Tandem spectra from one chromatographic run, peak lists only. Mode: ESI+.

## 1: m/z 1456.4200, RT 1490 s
strong (>30%): 1406.8654 429.1047 355.1391 1407.5814 503.1423 1421.3195 1368.1104
medium (5-30%): 1371.0397 1393.0853 1405.6636 341.0667 1438.9839 1437.8638 371.1490 577.1528 1367.3853 415.0893 1263.1625

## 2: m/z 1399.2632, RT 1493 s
strong (>30%): 1278.0436
medium (5-30%): 1294.2130 1366.2228 1264.2776 1352.3848 1190.3384 1293.3563 1176.1755 1189.5164 1276.5101 1351.7040 1384.1827 1368.2606 1263.4500 1292.5527
weak (<5%): 1365.0498 1278.7410 1262.5441

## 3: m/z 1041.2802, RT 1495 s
strong (>30%): 221.0842 355.0699 149.0448 281.0507 299.0613 225.0430 359.0273 285.0091 341.0177 356.0710 239.0950 357.0675
medium (5-30%): 282.0505 415.0380 343.0166 360.0274 301.0606 286.0095

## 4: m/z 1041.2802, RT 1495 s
strong (>30%): 355.0695 149.0447 281.0508 221.0843 299.0615 359.0279 341.0179 225.0428 356.0698 285.0092 239.0948 415.0371
medium (5-30%): 282.0511 300.0618 342.0175 360.0286 222.0847 344.9756

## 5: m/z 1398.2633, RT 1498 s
strong (>30%): 1276.3250 1292.2546 1275.6586
medium (5-30%): 1364.2227 1188.2909 1350.3308 1262.2479 1291.6162 1311.4791 1187.3239 1366.5071 1382.1381
weak (<5%): 1365.2294 1349.2478 1174.2225 1290.4731 1100.2434 1260.9705

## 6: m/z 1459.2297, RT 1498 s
strong (>30%): 1443.2365 1371.8440 1140.0868 1442.4142 1430.5483 1200.7098 1397.8036 1388.7560 1342.2383 1087.2485 1207.6835 1407.1558 811.7803
medium (5-30%): 1310.3420 1400.0999 1318.3489 1295.8337 1441.3840

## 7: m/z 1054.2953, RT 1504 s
strong (>30%): 355.0697 221.0842 281.0506 149.0447 299.0612 225.0426 359.0281 341.0175 356.0701 285.0092 239.0946
medium (5-30%): 282.0515 342.0172 300.0614 415.0363 360.0291 416.0359 222.0842

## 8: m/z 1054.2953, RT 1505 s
strong (>30%): 355.0697 221.0842 281.0507 299.0614 149.0448 341.0176 225.0428 359.0281 285.0094 415.0363
medium (5-30%): 239.0947 400.9842 344.9761 266.9989 429.0877 147.0656 167.0552 207.0321

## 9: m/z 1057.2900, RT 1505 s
strong (>30%): 149.0447 221.0841 355.0697 299.0611 281.0504 225.0427 356.0704 357.0675 359.0274 341.0167 300.0617 239.0943 285.0087 222.0839 282.0512 342.0175 360.0284
medium (5-30%): 343.0150

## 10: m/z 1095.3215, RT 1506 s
strong (>30%): 1050.5375 1046.7954 939.3060 942.5821 780.9698 375.3622 742.2156 813.7740 1060.6537
medium (5-30%): 851.0993 1021.9304 1038.1394 1074.7094 1018.2872 1085.8058 1078.8569 1078.2235 789.8714

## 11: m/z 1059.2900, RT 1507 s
strong (>30%): 149.0448 221.0844 357.0679 356.0694 225.0431 281.0508 355.0699 299.0619 283.0480 282.0507 223.0806 358.0669 343.0162 222.0843 301.0591 361.0262 359.0303 285.0092

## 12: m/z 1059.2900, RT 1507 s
strong (>30%): 357.0805 356.1119 355.0964 358.0909 431.1193 1042.1169 506.1162 505.1418 432.1012 282.0751 283.0760 281.0416
medium (5-30%): 430.1184 359.0848 429.0875 504.1402 507.1178 433.1003

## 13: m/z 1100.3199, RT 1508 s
strong (>30%): 355.1521 1082.1416 415.0850 429.1642 280.9908 1041.9904 1039.9922 503.1502 341.0737
medium (5-30%): 1083.0796 980.8994 1081.0668 267.1108 609.3644 878.2734 1011.3524 993.3651 1075.2927

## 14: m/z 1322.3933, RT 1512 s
strong (>30%): 237.0790
medium (5-30%): 223.0640 238.0804 207.0685
weak (<5%): 670.3630 225.0453 1027.0483 281.0489 209.0132 385.0456 618.7268 1149.9852 812.4205 597.5998 1267.1711 360.1089 321.3044 622.0936

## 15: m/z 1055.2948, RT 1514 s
strong (>30%): 221.0841 355.0698 281.0504 149.0447 299.0618 225.0428 341.0180 359.0282 356.0709 239.0940 357.0680 285.0095
medium (5-30%): 282.0502 300.0602 360.0311 415.0357 283.0476 342.0190

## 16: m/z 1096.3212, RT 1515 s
strong (>30%): 1061.8943 1080.2114 1035.2148 1001.9268 762.9089 1020.7733 1078.9979 906.0137 816.9229 1051.9065 1011.9419 1075.9337 981.8762 742.7128
medium (5-30%): 654.6147 868.7517 796.4995 366.3535

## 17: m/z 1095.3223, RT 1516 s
strong (>30%): 1078.9336 1078.0564 1060.0243 1057.8573 1072.8562
medium (5-30%): 1036.0093 1011.9258 764.8201 1077.0840 1035.1609 808.7936 910.9029 937.7011 776.8635 786.5605 1037.9005 995.5885 948.9716

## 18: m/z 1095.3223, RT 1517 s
strong (>30%): 1077.9297 1076.9961 1035.1117
medium (5-30%): 809.7267 1037.7570 1035.9602 1059.4501 909.6403 907.6963 1010.0006 1022.0888 771.4604 1074.9856 957.7746 997.4063 879.4315 1036.8743 760.5075

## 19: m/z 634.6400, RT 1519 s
strong (>30%): 265.2717 264.2685
medium (5-30%): 266.2757 283.2824 282.2790 616.6368 253.2720 252.2686 368.3885 284.2849 634.6440
weak (<5%): 254.2753 369.3920

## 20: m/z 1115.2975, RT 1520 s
strong (>30%): 221.0843 149.0448 355.0696 281.0508 225.0430 299.0613 359.0278 341.0175 285.0094 239.0947 356.0706 357.0671 360.0284
medium (5-30%): 342.0174 300.0620 415.0365 282.0513 343.0164

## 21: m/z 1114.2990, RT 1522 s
strong (>30%): 355.0696 341.0175 281.0505 359.0281 221.0843 225.0426 299.0613 149.0447 285.0093 239.0945
medium (5-30%): 400.9842 415.0359 266.9994 429.0888 344.9765 207.0315 167.0547 324.9846

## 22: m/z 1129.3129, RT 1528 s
strong (>30%): 221.0843 355.0697 149.0448 225.0428 281.0507 299.0614 359.0280 341.0178 285.0094 239.0947
medium (5-30%): 356.0706 357.0676 342.0180 360.0284 415.0357 282.0512 300.0622 222.0842

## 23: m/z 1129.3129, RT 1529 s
strong (>30%): 355.0695 221.0842 149.0447 281.0505 225.0426 359.0279 341.0175 299.0612 285.0092 356.0699 239.0944
medium (5-30%): 360.0284 342.0174 415.0352 400.9843 282.0504 222.0840 300.0618

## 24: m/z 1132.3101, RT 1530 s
strong (>30%): 221.0843 149.0447 225.0428 355.0696 281.0505 299.0613 357.0671 359.0281 341.0170 356.0705 285.0093 361.0262 239.0945 343.0152 283.0480 222.0846 223.0805 282.0513

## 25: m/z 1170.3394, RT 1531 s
strong (>30%): 469.3411 1086.3743 713.5126 1114.8737 258.1627
medium (5-30%): 1120.8827 394.8968 1110.7395

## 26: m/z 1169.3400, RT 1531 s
strong (>30%): 1110.1829 1152.2186 1141.3075 1148.1503 1133.6385 1160.6401 395.1881 1039.4712 671.4554
medium (5-30%): 884.5611 664.4227 1146.6538 1117.7341 1116.7936 1161.6543 889.6454

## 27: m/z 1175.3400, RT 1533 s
strong (>30%): 355.2134 1088.9226 281.0285 1156.6931 1111.3165 1153.6017 428.9959 1139.6260 341.0418 1121.3984 891.8649 1158.6200 1157.7483 1148.7283 1131.1720 503.4433 1066.4670 838.4608

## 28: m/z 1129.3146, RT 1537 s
strong (>30%): 221.0842 355.0695 149.0448 225.0430 281.0506 341.0173 299.0616 359.0276 285.0093 356.0714 239.0947
medium (5-30%): 415.0351 342.0174 357.0682 222.0843 167.0559 282.0521 300.0616

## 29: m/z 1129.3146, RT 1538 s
strong (>30%): 221.0841 355.0696 149.0447 281.0508 225.0426 341.0173 359.0277 299.0614 285.0085 356.0688 239.0943 342.0185
medium (5-30%): 360.0281 207.0318 222.0838 282.0506 415.0337 300.0610

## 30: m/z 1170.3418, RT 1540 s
strong (>30%): 1153.2236 888.9314 1136.5336
medium (5-30%): 1114.3512 752.4349 1154.4579 800.8588 837.8937 1111.9817 1129.6190 1149.9600 1122.2843 888.0167 625.3737 1134.8253 997.2725 891.8223 1157.7842

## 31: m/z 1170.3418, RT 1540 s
strong (>30%): 753.5679 1109.8988 1152.1862 1126.1729 955.0388 1136.9674 868.7969
medium (5-30%): 888.7322 1152.9653 1142.8563 1135.0326 1136.0214 783.9349 1123.9568 1161.7975 825.7823 1040.7433 809.8630

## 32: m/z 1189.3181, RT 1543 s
strong (>30%): 429.0684 355.0932 430.1211 431.1152 281.0332 340.9702 356.1259 505.1205 357.1309 504.1268 503.0709
medium (5-30%): 267.0819 282.1122 324.9985 342.0410 343.0087 1172.2777 282.9864

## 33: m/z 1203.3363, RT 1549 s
strong (>30%): 221.0844 149.0449 281.0510 225.0428 299.0616 359.0278 355.0704 341.0180 285.0102
medium (5-30%): 356.0688 360.0287 239.0946 222.0840 415.0356 342.0188 361.0253 357.0666 282.0518

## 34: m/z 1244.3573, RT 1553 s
strong (>30%): 1216.9670 898.4324 1186.8719 1170.0565 1214.9172 1109.9771 1112.0183 798.7104
medium (5-30%): 1227.3098 1209.0509 1190.0087

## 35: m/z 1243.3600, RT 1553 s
strong (>30%): 1225.1888 1225.9830 857.0140 1207.9125 1189.6967 1135.4290 976.9843 1158.6338 693.5227 952.7946
medium (5-30%): 1200.1400 1199.4519 1201.5267 1207.3064 1183.1562 1185.7628 771.4874 894.2538

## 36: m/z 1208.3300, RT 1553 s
strong (>30%): 431.1730 432.1978 357.1244 430.1940 355.1425 1191.3124 506.1909 433.2197 429.1573 505.1240 281.1531 356.2136 282.1598 283.0871 504.2406 507.1721 1175.1918
medium (5-30%): 343.0840

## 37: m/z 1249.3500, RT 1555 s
strong (>30%): 1007.8700 1161.0438 355.2200 342.1012 429.2463 1189.6443 1230.7434 356.4253 1149.0608 938.1558 507.3008 1201.7283 1191.5945 915.9373 951.2488 1213.9606 905.4413 1054.4437

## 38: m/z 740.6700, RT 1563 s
strong (>30%): 722.7994 440.4050 523.4828 441.3774 522.5063 439.4528
medium (5-30%): 723.7015 467.4019 466.4209 579.5581 551.5243 495.4554 521.5296 494.4459 578.5654 704.7693 550.5252 465.4294

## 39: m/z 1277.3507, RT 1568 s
strong (>30%): 225.0424 221.0839 149.0445 281.0504 299.0611 355.0693 359.0274 341.0173 285.0089 239.0941 356.0698
medium (5-30%): 415.0370 344.9755 360.0255 266.9980 400.9837 282.0510 207.0320

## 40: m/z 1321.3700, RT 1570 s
strong (>30%): 1222.3000 1303.8865 974.0491 689.7268 1312.4768 1285.4473 1008.4131 1286.2219 1296.4679 1238.9348 936.8723 978.0134
medium (5-30%): 682.2057 1271.4110 1302.5852 1260.5957 605.3512 930.3881

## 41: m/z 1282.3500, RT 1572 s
strong (>30%): 431.1905 357.0761 505.1852 355.1245 356.1475 429.0534 281.0617 432.0356 358.1065 430.0931 433.1083 1265.3389 503.2122 359.1413 506.0450 283.0606
medium (5-30%): 504.1548 341.1126

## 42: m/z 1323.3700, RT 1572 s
strong (>30%): 1235.1329 1291.1294 1305.7169 682.4175 1209.7842 1313.6976 925.6534 1263.0461
medium (5-30%): 1298.9158 1187.5354 1078.9696 1120.9918 1043.2024 848.6402 1193.3097 863.7838 952.0172 1114.9274

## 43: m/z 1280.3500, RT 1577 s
strong (>30%): 431.0451 429.1162 357.0553 355.1375 356.0425 430.0785 504.2066 1263.2738 281.1014 505.1548 506.2499
medium (5-30%): 432.1113 358.2441 341.0824 1247.3011 282.1902 343.1176 432.9982

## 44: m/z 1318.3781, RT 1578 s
strong (>30%): 1282.8475 1260.6049 1301.2778 904.8599 1023.1829 1263.3765 1283.5341 871.6785 592.3884 622.7208 1130.7123 1234.0304 357.1059 1231.5328 1259.1274 1281.2219 1314.5150 393.3101

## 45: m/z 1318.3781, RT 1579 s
strong (>30%): 1300.2134 1301.2115 1269.0181 1271.4476 1188.9065 1082.0261 1209.1583 1257.6331 968.0685 847.9260 1281.1919 959.8682 1095.8600
medium (5-30%): 1098.7239 967.2834 784.9259 590.4782 1282.3623

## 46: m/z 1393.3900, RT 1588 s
strong (>30%): 1377.6746 1375.7427 1272.8324 1263.2257 1000.1385 1326.0563 1372.5535 1327.3370 1221.3773 469.3173 1350.2023 1230.3065
medium (5-30%): 964.2803

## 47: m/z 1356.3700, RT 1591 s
strong (>30%): 149.0446 225.0423 221.0828 343.0174 281.0513 361.0284 95.8657 484.7195 1037.7245 382.8272 1348.7747 252.7350 711.0729 1064.3103 96.9582 1267.5137 239.7366 226.0423

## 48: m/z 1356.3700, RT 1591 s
strong (>30%): 1356.3865
medium (5-30%): 431.0317 357.0922 355.1623 356.1791 430.1103 505.0697 429.1538 432.0673 343.0405 1338.5055 359.1554
weak (<5%): 506.1301 281.0234 341.0303 358.1344 504.1831 283.1783

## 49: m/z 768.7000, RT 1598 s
strong (>30%): 468.4681 469.4609 551.5494 523.5266 750.8176 522.5413 494.5251 495.4768 550.5468 467.4827 751.7567 579.5869
medium (5-30%): 578.6025 521.5150 496.4882 493.5209 497.5192 549.5711

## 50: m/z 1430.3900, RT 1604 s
strong (>30%): 1430.3877
medium (5-30%): 431.1109 356.0640 355.0832 430.0847 429.1224 505.0598 357.0504 432.1044 358.1451 341.1052 506.1091 504.0779 433.1718 343.0663 359.0337 507.1544 342.0654

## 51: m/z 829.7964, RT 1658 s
strong (>30%): 570.5465 523.4731
medium (5-30%): 225.2210 272.2961 95.0850
weak (<5%): 490.1227 135.1163 125.1296 125.8877 716.4517 282.7868 121.1002 353.2572 213.8602

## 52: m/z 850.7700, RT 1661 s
strong (>30%): 551.4822 550.5139 577.5331 576.5267 833.8080 579.5552 549.5247 578.5484
medium (5-30%): 605.5651 604.6021 575.5304 603.5675
weak (<5%): 832.8791

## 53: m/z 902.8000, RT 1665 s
strong (>30%): 602.6377 603.5876 885.8487 604.5690 601.6464 884.8650
medium (5-30%): 605.5463 867.8423
weak (<5%): 866.8675

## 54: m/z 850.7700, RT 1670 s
strong (>30%): 577.5673 576.5820 552.5786 553.5717 551.5889
medium (5-30%): 575.5977 833.8373 550.6138 579.5814 578.5797 549.5795 605.5956
weak (<5%): 604.6531 815.8706

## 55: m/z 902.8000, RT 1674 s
strong (>30%): 885.8329 603.5519 602.5690
medium (5-30%): 605.5707 604.5800 601.5571 884.8624 600.5496 867.8276 629.5609 578.5652 628.5880 579.5610 606.5824 599.5473
weak (<5%): 607.6500 577.5487

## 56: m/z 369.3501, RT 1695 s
strong (>30%): 243.1883 161.1366 233.2393 257.2084 287.2383 259.2280 135.0815 203.1874 189.1612 147.1125 215.1668 273.2507 175.1714 149.1482 229.1833
medium (5-30%): 219.1822 247.2372 205.1911

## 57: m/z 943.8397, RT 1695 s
strong (>30%): 925.7902 943.8328 926.8089
medium (5-30%): 646.7291 660.5517 654.7758 643.6753 658.7560 592.6929 645.5935 593.8311 577.6093 407.7507 591.5602 365.2230 662.7274 856.0087 701.3677

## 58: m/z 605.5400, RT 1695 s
strong (>30%): 266.3285 530.6422
medium (5-30%): 340.3880 321.3915 339.3867 322.3709 267.3347 320.3839 341.3769 548.6505 319.3720 531.6107 323.3477

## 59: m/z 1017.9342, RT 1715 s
strong (>30%): 369.3597 649.6013
medium (5-30%): 647.6057 493.4948 565.4889 729.7136
weak (<5%): 737.7081

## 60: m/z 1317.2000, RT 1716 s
strong (>30%): 1299.1008 1300.1453
medium (5-30%): 1115.7812 1271.5668 1273.5366 1045.3569 907.8663 539.6881 1236.1642 896.2761 1279.3085 1210.9657 1281.9465 1193.2002 1232.7892 1242.9470 982.2172 1006.9623

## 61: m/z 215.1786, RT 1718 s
strong (>30%): 159.1144 133.1024 187.1704 119.0925 145.0995 105.1399
medium (5-30%): 107.0788 147.1554 131.1410
weak (<5%): 97.1241 149.1934

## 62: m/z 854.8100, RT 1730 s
strong (>30%): 581.6182 580.6512 553.5716 552.5963
medium (5-30%): 579.6140 551.6270
weak (<5%): 609.6607

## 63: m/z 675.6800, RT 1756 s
strong (>30%): 675.6711 306.2273 305.2502 307.2086
weak (<5%): 370.3795 369.4077

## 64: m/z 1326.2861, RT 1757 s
strong (>30%): 675.0165 1309.3695 1297.2961 569.5030 1281.5862 917.8875 434.3615 1057.0469 1251.9406 967.9072 1042.0010 676.3026 885.4623 916.8066 1288.4768 1070.9351
medium (5-30%): 1196.1625 1214.7788

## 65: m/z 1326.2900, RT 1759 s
strong (>30%): 673.5676 674.6277 1291.0452 918.7086 675.6823 1170.4486 1266.5156 1175.9404 1280.7560 814.3898 1196.5337
medium (5-30%): 641.0045 784.3266 1082.2642 1301.5240 1275.5986 1297.4990 1298.7716

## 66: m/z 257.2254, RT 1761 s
strong (>30%): 175.1309 161.1003 147.1017 257.2290 135.1113 201.1918 149.0944
medium (5-30%): 121.0951 187.1268 215.2587 95.0917 163.1385 229.1984 173.1924 133.0824 189.2065 81.0658 123.1641

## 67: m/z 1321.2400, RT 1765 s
strong (>30%): 1303.7922 1298.8835 1311.6943 1261.2710 629.4493 1302.6954 1291.2672 875.7728 1315.7189 407.3614 1249.5400 1147.0591 1065.2185 1117.8818
medium (5-30%): 986.7175 1314.2554 911.9978 1232.4808

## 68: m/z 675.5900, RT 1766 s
strong (>30%): 675.5955 305.2449 306.2482
medium (5-30%): 370.3546 307.2516 369.3514
weak (<5%): 371.3578 161.1325 147.1170

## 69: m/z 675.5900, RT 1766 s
strong (>30%): 305.2607 306.2274
medium (5-30%): 307.2440
weak (<5%): 370.3498

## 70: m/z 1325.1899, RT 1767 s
strong (>30%): 674.7540 673.6586 1251.3590 1287.6703
medium (5-30%): 709.6618 912.8996 1295.2332 1272.5157 1072.1150 1312.8993 917.4005 991.0404 1277.2655 657.3633 1131.1194 1279.4103 879.7404 439.2541

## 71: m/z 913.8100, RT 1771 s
strong (>30%): 628.6270 630.5883 627.6616
medium (5-30%): 629.6069 656.6445 600.6089 606.6534 599.6050 655.6392
weak (<5%): 608.6452 605.6392 631.5710

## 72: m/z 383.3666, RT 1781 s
strong (>30%): 243.2817 365.2994 301.3284 161.1605 257.2493 203.1711 135.1132 189.1470 247.2493 175.1479 273.3045 327.1777 229.1913 287.2728 149.1511 147.1381 215.1740 299.3008

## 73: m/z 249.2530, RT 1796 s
strong (>30%): 132.1289 118.1445
medium (5-30%): 231.1257

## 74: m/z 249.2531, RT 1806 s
strong (>30%): 132.1215
medium (5-30%): 118.0946 231.1557

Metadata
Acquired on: LTQ Velos ETD
Method: LC-MS/MS lipidomics, positive mode
Run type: pooled QC
Data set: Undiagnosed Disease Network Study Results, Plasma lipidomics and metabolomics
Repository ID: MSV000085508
